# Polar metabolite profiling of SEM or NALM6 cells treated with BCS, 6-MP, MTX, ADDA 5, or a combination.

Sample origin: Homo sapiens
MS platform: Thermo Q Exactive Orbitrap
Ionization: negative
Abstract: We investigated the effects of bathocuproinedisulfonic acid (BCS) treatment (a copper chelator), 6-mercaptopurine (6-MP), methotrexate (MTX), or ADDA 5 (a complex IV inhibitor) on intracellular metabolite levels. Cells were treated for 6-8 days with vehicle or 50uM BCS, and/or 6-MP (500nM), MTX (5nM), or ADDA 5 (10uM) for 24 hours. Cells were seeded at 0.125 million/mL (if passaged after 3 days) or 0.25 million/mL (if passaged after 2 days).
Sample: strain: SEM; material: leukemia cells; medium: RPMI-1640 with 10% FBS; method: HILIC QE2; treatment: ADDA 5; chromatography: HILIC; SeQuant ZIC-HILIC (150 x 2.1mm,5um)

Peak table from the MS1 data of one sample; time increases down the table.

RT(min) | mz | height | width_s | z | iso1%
2.38 | 479.091 | 3.5e5 | 6 | 1 | 37
2.38 | 180.989 | 2.9e5 | 4 | - | -
2.38 | 88.004 | 2.7e5 | 18 | - | -
2.40 | 560.993 | 3.3e6 | 3 | 1 | 24
2.40 | 153.024 | 3.1e6 | 6 | - | -
2.40 | 115.078 | 2.9e6 | 6 | - | -
2.40 | 334.051 | 2.7e6 | 3 | 1 | 12
2.40 | 141.984 | 2.7e6 | 6 | - | -
2.40 | 152.990 | 2.5e6 | 9 | - | -
2.40 | 137.037 | 2.4e6 | 6 | - | -
2.40 | 117.047 | 2.3e6 | 4 | - | -
2.40 | 279.992 | 2.3e6 | 3 | 1 | 6
2.40 | 125.989 | 2.2e6 | 4 | - | -
2.40 | 491.105 | 1.9e6 | 2 | 1 | 25
2.40 | 561.149 | 1.9e6 | 3 | 1 | 34
2.40 | 176.036 | 1.7e6 | 6 | - | -
2.40 | 122.026 | 1.4e6 | 6 | - | -
2.40 | 267.099 | 1.4e6 | 3 | - | -
2.40 | 181.063 | 1.4e6 | 6 | - | -
2.40 | 661.057 | 1.4e6 | 3 | 1 | 19
2.40 | 206.005 | 1.3e6 | 6 | - | -
2.40 | 339.084 | 1.2e6 | 3 | 1 | 14
2.40 | 527.034 | 1.2e6 | 3 | 1 | 24
2.40 | 150.003 | 1.2e6 | 19 | - | -
2.40 | 274.003 | 1.1e6 | 4 | - | -
2.40 | 267.062 | 1.0e6 | 3 | 1 | 21
2.40 | 175.026 | 9.9e5 | 9 | - | -
2.40 | 584.110 | 9.8e5 | 3 | 1 | 26
2.40 | 124.000 | 9.7e5 | 13 | - | -
2.40 | 207.078 | 9.4e5 | 6 | - | -
2.40 | 164.060 | 9.2e5 | 7 | - | -
2.40 | 167.047 | 9.0e5 | 6 | - | -
2.40 | 204.079 | 8.8e5 | 9 | - | -
2.40 | 534.046 | 8.4e5 | 2 | - | -
2.40 | 137.073 | 8.0e5 | 9 | - | -
2.40 | 396.033 | 8.0e5 | 3 | 1 | 41
2.40 | 336.977 | 7.5e5 | 3 | - | -
2.40 | 129.057 | 7.1e5 | 6 | - | -
2.40 | 497.093 | 6.8e5 | 3 | 1 | 15
2.40 | 94.030 | 6.7e5 | 6 | - | -
